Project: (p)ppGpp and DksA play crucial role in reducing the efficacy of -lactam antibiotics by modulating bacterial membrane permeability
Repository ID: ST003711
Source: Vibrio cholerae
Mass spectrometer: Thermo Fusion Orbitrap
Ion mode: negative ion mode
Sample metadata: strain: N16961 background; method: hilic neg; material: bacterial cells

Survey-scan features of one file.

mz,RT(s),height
247.045,152,1.1e4
201.038,152,1.1e4
444.983,152,1.0e4
125.001,152,8.5e3
153.030,152,8.4e3
338.949,152,7.7e3
243.109,152,7.5e3
236.971,152,7.2e3
294.923,152,7.0e3
310.822,152,6.7e3
148.980,152,5.9e3
640.852,152,5.4e3
362.988,152,5.1e3
430.762,152,4.8e3
245.066,154,4.1e4
233.008,154,3.6e4
171.947,154,2.9e4
172.986,154,2.6e4
281.088,154,2.5e4
324.986,154,2.4e4
267.072,154,1.7e4
356.121,154,1.3e4
405.901,154,1.1e4
311.050,154,1.1e4
140.035,154,1.1e4
135.012,154,8.3e3
176.002,154,8.0e3
217.034,154,7.9e3
502.834,154,6.1e3
376.951,154,5.7e3
291.072,154,5.4e3
607.999,154,5.4e3
218.993,156,3.9e4
390.928,156,3.4e4
309.026,156,3.3e4
110.025,156,3.1e4
280.036,156,3.0e4
354.969,156,1.7e4
135.971,156,1.5e4
403.904,156,1.2e4
